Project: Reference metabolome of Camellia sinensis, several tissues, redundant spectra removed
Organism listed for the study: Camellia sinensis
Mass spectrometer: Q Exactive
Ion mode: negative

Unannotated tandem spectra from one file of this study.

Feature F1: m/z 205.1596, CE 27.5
59.014: 1%; 189.128: 1%; 205.160: 100%

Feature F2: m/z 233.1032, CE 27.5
59.014: 8%; 74.991: 7%; 134.994: 6%; 149.009: 62%;
161.064: 3%; 173.045: 2%; 217.072: 87%; 218.073: 5%;
233.103: 100%

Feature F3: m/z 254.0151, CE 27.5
59.014: 5%; 61.988: 100%; 96.960: 2%

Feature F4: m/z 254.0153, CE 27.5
59.014: 4%; 61.988: 100%

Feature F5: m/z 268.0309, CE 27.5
61.988: 100%

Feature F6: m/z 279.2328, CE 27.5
59.014: 1%; 279.233: 100%

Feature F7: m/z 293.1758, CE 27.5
71.014: 9%; 177.092: 5%; 192.116: 7%; 205.123: 7%;
218.095: 2%; 220.147: 47%; 221.154: 100%; 222.158: 7%;
236.105: 66%; 237.109: 5%; 293.176: 11%

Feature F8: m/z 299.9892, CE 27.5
132.022: 2%; 144.022: 1%; 148.017: 1%; 160.016: 5%;
172.017: 3%; 176.011: 1%; 187.003: 1%; 188.011: 3%;
199.004: 1%; 200.011: 4%; 214.998: 1%; 216.006: 6%;
226.999: 1%; 228.006: 1%; 242.993: 4%; 244.001: 4%;
254.993: 1%; 270.988: 3%; 271.995: 1%; 282.988: 1%;
299.991: 100%

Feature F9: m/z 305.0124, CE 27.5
68.996: 73%; 112.986: 100%; 120.996: 5%; 138.056: 7%;
217.054: 3%; 218.049: 2%

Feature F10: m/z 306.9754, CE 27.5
59.014: 2%; 61.988: 100%; 164.964: 53%; 165.923: 2%;
165.965: 3%; 206.974: 21%; 306.974: 18%

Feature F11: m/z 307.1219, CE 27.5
59.014: 20%; 71.014: 8%; 79.957: 11%; 85.030: 4%;
89.024: 6%; 96.960: 100%; 101.024: 5%; 119.035: 2%;
127.077: 3%; 145.087: 3%; 307.119: 94%

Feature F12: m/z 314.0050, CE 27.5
171.009: 2%; 187.004: 5%; 199.003: 2%; 214.998: 10%;
242.993: 27%; 270.988: 100%; 271.992: 7%; 298.983: 73%;
299.988: 9%; 314.007: 81%
